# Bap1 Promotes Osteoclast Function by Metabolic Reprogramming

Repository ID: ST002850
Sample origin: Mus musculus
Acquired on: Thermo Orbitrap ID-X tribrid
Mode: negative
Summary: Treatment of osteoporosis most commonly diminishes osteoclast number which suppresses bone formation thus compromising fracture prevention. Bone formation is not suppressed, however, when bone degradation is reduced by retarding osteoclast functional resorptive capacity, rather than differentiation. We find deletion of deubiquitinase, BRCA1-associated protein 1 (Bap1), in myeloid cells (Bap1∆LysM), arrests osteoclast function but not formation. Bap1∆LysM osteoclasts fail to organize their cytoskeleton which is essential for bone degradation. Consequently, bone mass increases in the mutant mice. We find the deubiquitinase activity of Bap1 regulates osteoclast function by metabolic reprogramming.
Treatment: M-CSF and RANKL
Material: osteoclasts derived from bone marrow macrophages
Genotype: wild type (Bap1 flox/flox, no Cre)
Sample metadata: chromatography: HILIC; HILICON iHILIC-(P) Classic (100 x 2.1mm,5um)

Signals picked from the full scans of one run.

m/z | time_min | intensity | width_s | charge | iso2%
97.030 | 0.22 | 1.8e3 | 36 | - | -
240.871 | 0.22 | 1.6e3 | 11 | - | -
76.970 | 0.25 | 3.5e4 | 13 | - | -
87.009 | 0.25 | 1.4e4 | 21 | - | -
120.057 | 0.25 | 4.3e3 | 40 | - | -
93.019 | 0.25 | 4.2e3 | 38 | - | -
303.233 | 0.25 | 4.1e3 | 11 | - | -
298.913 | 0.25 | 3.9e3 | 23 | - | -
140.986 | 0.25 | 3.8e3 | 36 | - | -
440.871 | 0.25 | 2.6e3 | 32 | - | -
301.217 | 0.25 | 2.6e3 | 8 | - | -
336.327 | 0.25 | 2.1e3 | 13 | - | -
91.024 | 0.25 | 1.8e3 | 31 | - | -
278.929 | 0.25 | 1.8e3 | 34 | - | -
237.871 | 0.25 | 1.7e3 | 15 | - | -
172.063 | 0.25 | 1.7e3 | 29 | - | -
99.009 | 0.25 | 1.6e3 | 17 | - | -
112.052 | 0.28 | 3.3e4 | 13 | - | -
128.035 | 0.28 | 3.3e4 | 13 | - | -
276.932 | 0.28 | 1.6e4 | 36 | - | -
198.954 | 0.28 | 1.1e4 | 38 | - | -
117.929 | 0.28 | 9.6e3 | 15 | - | -
88.004 | 0.28 | 8.7e3 | 23 | - | -
101.061 | 0.28 | 4.3e3 | 38 | - | -
257.925 | 0.28 | 3.6e3 | 34 | - | -
118.041 | 0.28 | 3.5e3 | 38 | - | -
380.905 | 0.28 | 3.1e3 | 21 | - | -
205.160 | 0.28 | 2.9e3 | 38 | - | -
335.902 | 0.28 | 2.7e3 | 21 | - | -
270.102 | 0.28 | 2.6e3 | 36 | - | -
239.140 | 0.28 | 2.5e3 | 38 | - | -
238.128 | 0.28 | 1.9e3 | 19 | - | -
139.076 | 0.28 | 1.7e3 | 34 | - | -
302.928 | 0.28 | 1.6e3 | 32 | - | -
117.030 | 0.28 | 1.6e3 | 36 | - | -
95.980 | 0.31 | 3.9e4 | 15 | - | -
89.025 | 0.31 | 2.0e4 | 17 | - | -
87.009 | 0.31 | 1.2e4 | 10 | - | -
116.072 | 0.31 | 7.2e3 | 40 | - | -
585.338 | 0.31 | 4.1e3 | 15 | - | -
